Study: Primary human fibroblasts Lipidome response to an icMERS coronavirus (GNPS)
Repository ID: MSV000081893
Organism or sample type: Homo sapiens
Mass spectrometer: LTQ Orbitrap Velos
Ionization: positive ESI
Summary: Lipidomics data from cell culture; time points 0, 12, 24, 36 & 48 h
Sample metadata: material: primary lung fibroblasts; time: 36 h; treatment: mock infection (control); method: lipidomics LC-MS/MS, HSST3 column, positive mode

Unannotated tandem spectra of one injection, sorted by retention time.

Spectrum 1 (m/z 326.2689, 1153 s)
#m/e | Height
183.081 | 100
266.201 | 3
267.269 | 2
270.290 | 5
284.337 | 24
294.301 | 2
298.373 | 32
308.335 | 33
309.315 | 30

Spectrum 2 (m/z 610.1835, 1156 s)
#m/e | Height
149.045 | 17
167.055 | 5
221.084 | 25
225.043 | 2
239.094 | 16
266.998 | 4
281.051 | 12
285.009 | 28
299.061 | 21
344.975 | 5
355.069 | 100
373.080 | 2
400.984 | 11
415.036 | 10
418.995 | 8
489.055 | 2

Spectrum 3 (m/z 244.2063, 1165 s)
#m/e | Height
129.988 | 2
167.177 | 5
175.105 | 2
184.153 | 5
209.203 | 33
216.196 | 4
226.226 | 100
227.096 | 51
229.087 | 7

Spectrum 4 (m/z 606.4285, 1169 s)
#m/e | Height
184.125 | 13
265.326 | 37
266.243 | 8
267.327 | 9
380.326 | 10
466.514 | 21
467.532 | 8
492.447 | 28
493.450 | 100
494.467 | 48
521.279 | 8
532.703 | 12
546.430 | 9
548.481 | 12
588.552 | 35
589.477 | 40
595.123 | 8
597.410 | 8

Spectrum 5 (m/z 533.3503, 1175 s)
#m/e | Height
255.199 | 100
256.259 | 11
322.849 | 12
393.354 | 10
403.430 | 11
421.455 | 9
431.469 | 10
445.508 | 9
457.325 | 13
460.785 | 9
475.497 | 36
477.314 | 54
497.489 | 17
501.288 | 13
506.946 | 18
515.438 | 61
516.307 | 56
524.981 | 36

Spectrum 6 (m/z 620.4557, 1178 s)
#m/e | Height
124.999 | 4
133.085 | 10
140.144 | 3
143.077 | 3
146.982 | 6
165.089 | 3
167.033 | 3
184.073 | 100
228.227 | 3
233.189 | 8
277.215 | 8
289.155 | 3
359.927 | 3
535.233 | 26
565.207 | 11
578.347 | 3
593.144 | 3
598.579 | 3

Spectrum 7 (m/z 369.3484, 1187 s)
#m/e | Height
183.193 | 6
197.112 | 12
213.223 | 7
229.209 | 7
239.236 | 6
243.135 | 8
247.112 | 11
281.093 | 17
295.183 | 6
309.254 | 53
313.154 | 22
323.271 | 9
327.261 | 33
333.347 | 23
341.254 | 9
351.279 | 100
352.374 | 25
354.423 | 12

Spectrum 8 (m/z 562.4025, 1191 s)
#m/e | Height
418.316 | 23
419.359 | 17
433.433 | 13
454.758 | 23
475.423 | 19
496.016 | 12
499.572 | 18
502.330 | 20
504.499 | 17
526.621 | 18
527.423 | 15
530.509 | 17
532.528 | 14
539.561 | 21
543.445 | 12
544.467 | 100
545.512 | 95
553.628 | 33

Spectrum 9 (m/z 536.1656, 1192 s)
#m/e | Height
147.065 | 3
149.045 | 50
167.055 | 16
184.073 | 3
221.084 | 11
223.063 | 10
225.043 | 3
239.095 | 7
281.051 | 62
299.061 | 100
326.965 | 4
341.017 | 8
344.976 | 22
355.070 | 2
359.028 | 17
403.324 | 2
415.036 | 44
503.107 | 3

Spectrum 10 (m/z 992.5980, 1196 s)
#m/e | Height
229.160 | 17
271.160 | 90
384.727 | 14
385.374 | 21
457.256 | 22
499.408 | 10
517.537 | 10
571.368 | 20
613.076 | 13
613.738 | 8
685.609 | 9
799.717 | 8
843.701 | 8
907.792 | 7
915.712 | 10
956.085 | 8
957.662 | 100
974.907 | 11

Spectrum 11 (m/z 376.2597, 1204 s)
#m/e | Height
209.146 | 4
274.211 | 4
293.231 | 28
302.181 | 15
306.310 | 8
318.350 | 5
319.221 | 6
320.256 | 6
330.355 | 5
332.339 | 6
340.280 | 5
341.264 | 13
348.395 | 9
358.264 | 100
359.257 | 35

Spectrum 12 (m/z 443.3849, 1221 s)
#m/e | Height
193.183 | 6
209.145 | 6
299.200 | 12
300.199 | 18
321.336 | 6
341.282 | 7
355.288 | 6
369.317 | 9
381.396 | 6
383.265 | 12
385.455 | 14
387.358 | 23
397.373 | 8
399.445 | 8
407.453 | 10
411.400 | 7
425.371 | 100
426.437 | 33

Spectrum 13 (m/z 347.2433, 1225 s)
#m/e | Height
149.064 | 2
189.142 | 2
193.075 | 2
207.154 | 3
225.120 | 5
235.116 | 18
289.283 | 3
291.146 | 100
301.329 | 2
311.255 | 3
319.284 | 5
329.298 | 54
330.292 | 6

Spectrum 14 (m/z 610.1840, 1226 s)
#m/e | Height
149.045 | 17
167.055 | 5
184.073 | 6
221.084 | 25
225.043 | 2
239.094 | 17
266.998 | 4
281.051 | 12
285.009 | 27
299.061 | 23
344.976 | 5
355.069 | 100
400.984 | 11
415.036 | 10
418.994 | 7
489.054 | 2

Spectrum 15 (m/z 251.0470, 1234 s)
#m/e | Height
123.117 | 14
137.123 | 5
149.100 | 10
151.179 | 9
163.144 | 7
165.202 | 7
167.121 | 12
175.084 | 7
177.183 | 7
181.027 | 6
191.225 | 7
195.100 | 5
205.147 | 7
209.176 | 7
215.226 | 6
232.251 | 7
233.173 | 89
251.047 | 100

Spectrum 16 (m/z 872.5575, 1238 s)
#m/e | Height
255.255 | 100
269.314 | 9
387.439 | 3
515.512 | 6
559.497 | 5
603.627 | 2
679.768 | 3
687.859 | 16
785.631 | 2
855.580 | 66
863.873 | 4

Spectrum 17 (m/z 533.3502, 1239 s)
#m/e | Height
139.014 | 11
255.232 | 21
295.755 | 16
392.376 | 70
420.409 | 12
421.396 | 61
429.401 | 14
443.337 | 15
459.687 | 12
469.538 | 17
473.364 | 27
477.321 | 95
487.491 | 27
497.451 | 34
508.968 | 14
515.470 | 100
516.481 | 29
524.950 | 32

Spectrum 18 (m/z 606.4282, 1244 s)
#m/e | Height
184.045 | 33
265.271 | 55
266.284 | 13
267.221 | 16
321.349 | 16
465.491 | 18
493.550 | 39
494.511 | 35
531.441 | 17
548.518 | 14
550.596 | 11
551.389 | 21
571.448 | 18
578.950 | 11
588.440 | 100
589.460 | 37
594.815 | 39
597.995 | 15

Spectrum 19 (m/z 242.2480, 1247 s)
#m/e | Height
100.121 | 13
102.052 | 5
111.128 | 9
116.147 | 5
138.036 | 4
164.143 | 4
168.172 | 12
182.233 | 34
183.118 | 14
184.190 | 15
185.162 | 7
196.163 | 9
200.244 | 19
206.138 | 16
207.089 | 10
210.101 | 9
224.175 | 100
225.169 | 34

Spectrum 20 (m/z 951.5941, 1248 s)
#m/e | Height
103.039 | 2
171.204 | 2
251.046 | 24
252.050 | 13
307.109 | 60
308.112 | 46
309.114 | 13
313.246 | 2
363.171 | 93
364.175 | 100
365.178 | 35
419.236 | 8
420.237 | 6
421.244 | 4
519.258 | 5

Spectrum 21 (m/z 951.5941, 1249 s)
#m/e | Height
251.135 | 7
252.090 | 3
307.106 | 12
308.146 | 12
309.207 | 4
363.198 | 50
364.238 | 45
365.260 | 19
419.245 | 46
420.256 | 54
421.280 | 24
475.398 | 63
476.334 | 100
477.332 | 63
478.171 | 3
888.565 | 3
919.595 | 2
933.779 | 5

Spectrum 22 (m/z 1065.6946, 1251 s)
#m/e | Height
306.855 | 32
340.399 | 25
344.265 | 30
527.403 | 36
745.272 | 26
747.641 | 30
757.401 | 25
933.834 | 24
968.002 | 24
980.578 | 21
1001.937 | 21
1007.518 | 48
1009.379 | 53
1020.559 | 34
1028.904 | 21
1029.998 | 35
1036.773 | 33
1047.839 | 100

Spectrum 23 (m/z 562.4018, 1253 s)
#m/e | Height
231.215 | 7
392.022 | 8
432.688 | 11
433.521 | 6
449.506 | 9
450.415 | 29
475.252 | 13
476.502 | 7
499.476 | 6
502.452 | 6
503.452 | 5
504.453 | 6
527.449 | 10
530.600 | 7
544.747 | 100
545.464 | 20
550.844 | 18
554.164 | 5

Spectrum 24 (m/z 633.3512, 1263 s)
#m/e | Height
100.076 | 5
115.039 | 3
123.117 | 24
136.052 | 22
159.065 | 5
176.092 | 4
202.107 | 4
216.123 | 100
218.130 | 6
242.138 | 4
298.201 | 3
383.253 | 14
419.230 | 65
445.246 | 3
539.331 | 4
570.351 | 9
597.373 | 7
633.350 | 72

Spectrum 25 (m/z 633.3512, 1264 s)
#m/e | Height
216.082 | 21
298.165 | 2
383.310 | 6
419.259 | 44
501.353 | 4
521.526 | 2
567.445 | 6
570.419 | 3
597.428 | 100
598.301 | 3
615.471 | 4
616.569 | 2

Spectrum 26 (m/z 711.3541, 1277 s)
#m/e | Height
102.128 | 3
133.086 | 3
140.143 | 8
168.139 | 3
184.073 | 9
255.231 | 7
256.232 | 3
283.262 | 4
367.165 | 2
369.181 | 16
417.219 | 3
443.240 | 8
597.236 | 27
653.299 | 100
678.409 | 36

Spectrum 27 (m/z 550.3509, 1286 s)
#m/e | Height
184.062 | 100
184.872 | 3
444.062 | 3
504.441 | 2
532.511 | 6
533.388 | 8

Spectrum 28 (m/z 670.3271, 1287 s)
#m/e | Height
106.888 | 4
107.847 | 3
117.055 | 31
123.117 | 5
133.086 | 10
146.981 | 6
184.073 | 18
230.191 | 3
255.231 | 100
281.247 | 34
282.250 | 34
283.253 | 16
380.744 | 3
487.338 | 25
548.662 | 3
555.390 | 4
597.222 | 3
645.874 | 3

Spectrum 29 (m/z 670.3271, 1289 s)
#m/e | Height
281.295 | 6
282.241 | 6
557.484 | 14
558.636 | 5
593.546 | 12
594.570 | 4
596.617 | 5
610.685 | 4
611.479 | 13
612.431 | 8
621.476 | 13
634.502 | 4
635.521 | 5
636.604 | 16
638.618 | 11
652.557 | 43
653.470 | 100
658.788 | 4

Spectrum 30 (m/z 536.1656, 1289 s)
#m/e | Height
147.065 | 3
149.045 | 61
167.055 | 18
221.084 | 12
223.063 | 9
225.043 | 7
239.095 | 7
281.051 | 58
299.061 | 100
312.214 | 3
326.965 | 7
341.017 | 8
344.976 | 32
355.069 | 3
359.028 | 14
415.036 | 19

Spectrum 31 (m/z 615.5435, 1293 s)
#m/e | Height
140.169 | 2
364.366 | 3
460.529 | 7
476.542 | 36
502.605 | 11
503.524 | 100
504.307 | 5
598.570 | 2
607.089 | 3

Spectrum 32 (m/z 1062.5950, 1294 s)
#m/e | Height
269.219 | 9
712.483 | 7
777.571 | 11
810.441 | 8
837.742 | 7
855.533 | 6
877.774 | 15
975.975 | 7
988.582 | 6
1002.596 | 9
1017.641 | 7
1026.743 | 7
1027.647 | 7
1028.868 | 5
1033.274 | 5
1039.621 | 9
1044.953 | 15
1045.646 | 100

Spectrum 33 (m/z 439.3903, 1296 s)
#m/e | Height
284.272 | 4
295.260 | 4
311.344 | 4
317.274 | 6
327.037 | 5
337.369 | 4
351.398 | 15
353.418 | 4
365.378 | 10
379.340 | 22
381.357 | 12
383.245 | 22
393.439 | 5
395.473 | 9
403.398 | 13
407.334 | 6
421.361 | 100
422.380 | 25

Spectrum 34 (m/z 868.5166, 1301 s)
#m/e | Height
201.993 | 7
216.068 | 32
298.164 | 19
324.198 | 12
371.207 | 100
397.320 | 4
406.346 | 3
416.208 | 5
453.320 | 41
499.322 | 39
571.377 | 18
581.435 | 38
654.463 | 64
683.728 | 4
693.517 | 7
699.481 | 9
736.567 | 17
821.631 | 34

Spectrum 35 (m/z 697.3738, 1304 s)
#m/e | Height
103.039 | 13
111.044 | 3
133.086 | 3
184.072 | 6
197.070 | 3
253.134 | 3
255.231 | 27
256.235 | 23
269.248 | 5
369.182 | 36
377.091 | 4
387.193 | 3
433.153 | 11
583.257 | 14
611.325 | 54
621.300 | 4
639.320 | 100
697.366 | 28

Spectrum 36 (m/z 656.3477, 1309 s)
#m/e | Height
269.326 | 7
457.425 | 5
463.429 | 5
471.520 | 5
515.515 | 12
544.427 | 8
581.385 | 17
597.560 | 10
598.558 | 6
599.392 | 5
600.317 | 19
607.410 | 10
611.578 | 8
620.580 | 4
621.641 | 8
624.626 | 5
638.567 | 53
639.582 | 100

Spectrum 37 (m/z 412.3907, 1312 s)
#m/e | Height
269.197 | 5
290.199 | 7
299.280 | 6
314.384 | 5
324.253 | 4
348.388 | 41
349.330 | 31
352.407 | 20
354.357 | 10
365.447 | 7
367.292 | 6
370.323 | 6
376.422 | 6
377.385 | 9
380.239 | 7
394.335 | 68
395.338 | 100
412.387 | 33

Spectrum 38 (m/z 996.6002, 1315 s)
#m/e | Height
216.043 | 10
298.157 | 25
499.314 | 16
581.430 | 100
699.553 | 7
742.586 | 3
782.568 | 94
821.656 | 4
864.646 | 40
996.590 | 13

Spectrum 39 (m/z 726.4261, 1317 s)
#m/e | Height
120.967 | 7
133.086 | 10
184.073 | 83
185.075 | 9
202.107 | 16
255.232 | 36
309.277 | 18
357.148 | 17
369.182 | 52
433.159 | 9
542.490 | 18
583.258 | 21
605.546 | 9
606.566 | 9
611.325 | 74
639.320 | 100
666.481 | 8
726.423 | 28

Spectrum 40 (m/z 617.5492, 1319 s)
#m/e | Height
140.105 | 2
461.462 | 5
462.452 | 7
476.490 | 6
477.464 | 25
478.461 | 32
503.508 | 13
504.490 | 73
505.465 | 100
561.202 | 5
599.599 | 5

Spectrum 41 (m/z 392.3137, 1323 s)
#m/e | Height
192.134 | 4
220.177 | 8
221.174 | 11
222.172 | 6
233.197 | 5
236.143 | 5
238.229 | 3
250.182 | 28
261.193 | 6
262.194 | 69
264.247 | 4
276.211 | 6
280.145 | 3
308.227 | 5
337.053 | 5
347.352 | 6
374.330 | 100
375.281 | 14

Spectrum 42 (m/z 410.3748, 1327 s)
#m/e | Height
279.114 | 5
280.208 | 10
281.169 | 6
282.281 | 11
336.318 | 5
337.380 | 6
350.299 | 10
351.354 | 7
352.365 | 66
353.245 | 5
354.145 | 8
363.408 | 5
365.344 | 5
369.079 | 11
374.407 | 11
391.460 | 16
392.349 | 100
393.363 | 24

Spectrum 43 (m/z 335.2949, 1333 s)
#m/e | Height
109.126 | 6
123.060 | 7
137.060 | 6
151.049 | 7
165.114 | 7
179.161 | 7
195.072 | 6
209.210 | 5
223.118 | 6
235.189 | 7
237.209 | 6
251.221 | 6
265.208 | 8
279.210 | 10
289.302 | 7
299.333 | 19
317.280 | 100
335.298 | 36

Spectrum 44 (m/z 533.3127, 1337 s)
#m/e | Height
95.085 | 4
100.076 | 3
104.107 | 4
109.101 | 4
116.107 | 100
123.117 | 20
136.052 | 14
140.143 | 4
142.123 | 6
198.185 | 3
210.185 | 10
218.130 | 3
379.314 | 7
421.316 | 7
439.315 | 6
470.334 | 10
474.266 | 7
497.355 | 4

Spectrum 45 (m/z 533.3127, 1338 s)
#m/e | Height
420.403 | 7
421.433 | 19
445.410 | 6
467.461 | 7
470.766 | 5
473.564 | 10
475.429 | 13
477.388 | 12
487.538 | 5
497.411 | 100
498.433 | 5
514.662 | 11
515.520 | 59
516.450 | 23
524.358 | 6
527.777 | 5
529.225 | 25
530.564 | 14

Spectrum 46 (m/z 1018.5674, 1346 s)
#m/e | Height
283.253 | 48
307.332 | 3
327.097 | 4
415.484 | 4
437.166 | 3
493.374 | 12
549.401 | 10
719.493 | 4
777.594 | 16
833.677 | 10
875.702 | 6
891.495 | 3
933.728 | 4
969.802 | 4
999.909 | 3
1000.894 | 14
1001.847 | 100
1002.621 | 3

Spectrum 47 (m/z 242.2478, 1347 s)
#m/e | Height
85.108 | 5
157.133 | 5
164.031 | 5
178.176 | 6
182.182 | 14
183.024 | 6
184.197 | 6
185.083 | 5
196.134 | 6
196.981 | 8
197.809 | 5
200.240 | 19
206.261 | 29
207.208 | 25
213.984 | 12
223.196 | 7
224.105 | 100
225.129 | 57

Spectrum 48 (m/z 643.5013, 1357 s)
#m/e | Height
133.086 | 1
140.107 | 1
309.279 | 4
377.253 | 5
378.261 | 2
445.316 | 33
475.313 | 5
489.378 | 12
501.378 | 3
514.385 | 1
531.376 | 54
557.440 | 15
570.448 | 1
571.455 | 1
643.500 | 100

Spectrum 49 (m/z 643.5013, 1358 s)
#m/e | Height
378.297 | 5
445.367 | 13
475.383 | 4
489.537 | 4
501.458 | 4
531.447 | 100
532.506 | 2
557.519 | 15
613.540 | 2
625.512 | 2
634.875 | 3

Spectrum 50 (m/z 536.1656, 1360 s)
#m/e | Height
147.065 | 2
149.045 | 50
167.055 | 15
173.081 | 4
184.073 | 6
221.084 | 11
223.063 | 10
225.043 | 4
239.094 | 6
281.051 | 58
281.247 | 11
299.061 | 100
326.965 | 5
341.017 | 8
344.976 | 21
355.069 | 2
359.028 | 16
415.036 | 45

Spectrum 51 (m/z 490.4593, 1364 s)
#m/e | Height
120.085 | 3
140.144 | 4
239.189 | 5
266.289 | 4
351.350 | 100
371.363 | 2
377.398 | 10
378.378 | 54
429.340 | 2
472.410 | 8
473.371 | 8

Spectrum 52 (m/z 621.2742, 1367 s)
#m/e | Height
133.086 | 2
184.073 | 2
309.279 | 8
369.183 | 2
377.055 | 6
396.272 | 4
433.118 | 11
508.396 | 11
509.149 | 14
509.399 | 6
565.211 | 93
621.273 | 100

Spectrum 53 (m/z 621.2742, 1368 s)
#m/e | Height
309.314 | 3
396.348 | 7
508.519 | 23
509.483 | 11
565.322 | 100
612.803 | 6

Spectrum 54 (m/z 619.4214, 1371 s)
#m/e | Height
227.273 | 4
309.313 | 50
395.421 | 5
470.121 | 3
480.522 | 2
506.571 | 3
507.479 | 21
559.550 | 3
561.535 | 2
581.478 | 67
583.515 | 14
587.500 | 2
601.622 | 15
602.619 | 3
611.067 | 100

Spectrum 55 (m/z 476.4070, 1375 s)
#m/e | Height
209.160 | 4
235.239 | 3
321.298 | 7
347.334 | 2
363.330 | 3
364.335 | 100
365.382 | 2
420.290 | 6
433.242 | 2
457.431 | 2
458.411 | 7
459.336 | 8

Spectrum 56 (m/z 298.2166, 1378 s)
#m/e | Height
123.104 | 3
125.158 | 3
150.183 | 3
166.216 | 3
214.132 | 3
238.283 | 5
242.280 | 2
262.326 | 8
263.212 | 3
268.191 | 3
280.302 | 100

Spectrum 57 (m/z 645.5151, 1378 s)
#m/e | Height
154.122 | 2
377.254 | 1
378.256 | 1
443.334 | 1
446.317 | 1
447.323 | 1
475.398 | 3
489.377 | 1
490.383 | 4
491.388 | 3
516.395 | 1
532.383 | 4
533.386 | 11
542.454 | 1
555.461 | 11
559.449 | 1
628.511 | 1
645.512 | 100

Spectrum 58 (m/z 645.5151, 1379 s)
#m/e | Height
377.336 | 2
378.269 | 2
475.404 | 11
489.530 | 3
490.461 | 12
491.461 | 5
532.460 | 20
533.433 | 60
555.528 | 38
627.714 | 7
628.598 | 100
629.597 | 2

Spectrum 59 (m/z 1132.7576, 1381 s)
#m/e | Height
99.044 | 6
111.044 | 2
133.086 | 10
155.069 | 3
171.138 | 17
199.169 | 9
227.200 | 16
309.278 | 100

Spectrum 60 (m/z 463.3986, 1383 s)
#m/e | Height
123.117 | 1
140.107 | 5
144.102 | 1
197.151 | 16
279.229 | 2
309.276 | 27
351.274 | 61
391.354 | 3
405.333 | 3
420.256 | 2
463.400 | 100

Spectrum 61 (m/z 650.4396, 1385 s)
#m/e | Height
149.005 | 6
183.983 | 100
283.307 | 3
307.221 | 20
632.471 | 9
633.520 | 68
642.000 | 4

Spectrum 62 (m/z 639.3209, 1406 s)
#m/e | Height
369.237 | 11
433.216 | 4
527.288 | 2
583.379 | 29
611.399 | 100
612.113 | 6
621.441 | 5

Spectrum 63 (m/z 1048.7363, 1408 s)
#m/e | Height
309.289 | 47
310.140 | 2
335.326 | 3
353.331 | 7
397.291 | 3
441.356 | 7
485.488 | 4
529.560 | 2
723.649 | 3
987.770 | 3
1030.381 | 2
1031.818 | 100

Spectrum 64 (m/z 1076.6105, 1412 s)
#m/e | Height
283.228 | 100
284.022 | 5
297.252 | 4
363.025 | 3
389.290 | 3
415.319 | 5
437.461 | 3
631.641 | 3
654.518 | 2
675.613 | 2
684.603 | 2
877.639 | 6
927.288 | 3
989.862 | 5
1018.078 | 4
1034.283 | 4
1058.297 | 6
1059.704 | 58

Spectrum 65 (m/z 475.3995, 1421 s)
#m/e | Height
209.143 | 4
321.310 | 27
363.313 | 100
364.283 | 3
403.403 | 8
419.235 | 27
457.407 | 5
460.410 | 21

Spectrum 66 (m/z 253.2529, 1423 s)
#m/e | Height
81.062 | 21
83.076 | 15
95.056 | 28
97.064 | 23
109.050 | 38
111.090 | 20
123.080 | 31
125.128 | 8
137.038 | 21
151.163 | 20
165.157 | 10
179.107 | 11
193.141 | 12
197.164 | 5
207.191 | 12
211.221 | 12
217.215 | 12
235.200 | 100

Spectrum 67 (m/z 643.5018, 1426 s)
#m/e | Height
378.273 | 18
445.369 | 11
475.366 | 18
488.425 | 5
489.464 | 2
490.444 | 39
501.481 | 7
516.526 | 5
531.418 | 100
557.477 | 89
558.533 | 2
570.539 | 3
587.536 | 21
613.559 | 31
625.552 | 7
643.500 | 6

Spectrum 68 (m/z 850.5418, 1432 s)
#m/e | Height
123.117 | 8
166.159 | 4
202.107 | 18
284.185 | 3
324.217 | 5
367.259 | 6
485.285 | 28
567.363 | 3
610.405 | 4
650.436 | 8
668.449 | 2
728.431 | 4
763.462 | 7
768.462 | 90
794.477 | 4
850.541 | 100

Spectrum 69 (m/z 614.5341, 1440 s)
#m/e | Height
133.086 | 1
140.143 | 16
357.067 | 1
363.274 | 1
427.305 | 4
460.412 | 4
475.399 | 6
484.363 | 2
501.415 | 3
502.356 | 1
502.414 | 8
539.430 | 1
542.492 | 1
581.465 | 1
596.488 | 20
599.514 | 1
614.537 | 100

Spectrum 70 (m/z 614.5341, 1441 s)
#m/e | Height
140.160 | 3
415.326 | 3
460.562 | 9
475.479 | 27
476.546 | 2
502.521 | 100
503.518 | 7
542.614 | 2
596.616 | 72
597.548 | 7
599.684 | 3

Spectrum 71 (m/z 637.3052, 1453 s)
#m/e | Height
337.023 | 6
393.086 | 15
469.117 | 4
525.180 | 39
581.241 | 100
637.304 | 15

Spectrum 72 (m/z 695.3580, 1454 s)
#m/e | Height
102.128 | 81
126.849 | 12
133.087 | 12
176.090 | 10
184.073 | 100
206.187 | 11
273.168 | 10
311.294 | 25
313.116 | 13
316.320 | 11
325.990 | 11
354.940 | 12
369.182 | 75
489.408 | 12
525.166 | 45
544.761 | 11
639.278 | 35
683.486 | 10

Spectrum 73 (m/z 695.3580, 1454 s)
#m/e | Height
184.132 | 14
369.284 | 17
524.870 | 10
594.624 | 16
611.505 | 9
621.530 | 20
622.477 | 10
635.554 | 19
636.904 | 13
639.405 | 100
659.620 | 8
663.585 | 11
676.880 | 27
677.555 | 42
678.614 | 35
684.189 | 23
686.231 | 31
687.109 | 29

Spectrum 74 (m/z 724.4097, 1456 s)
#m/e | Height
625.713 | 13
637.481 | 64
638.532 | 18
647.684 | 13
661.435 | 22
664.496 | 22
665.626 | 20
666.536 | 14
674.472 | 16
675.646 | 71
688.708 | 13
689.757 | 27
690.657 | 75
692.617 | 30
705.597 | 31
706.592 | 100
707.605 | 60
715.433 | 19
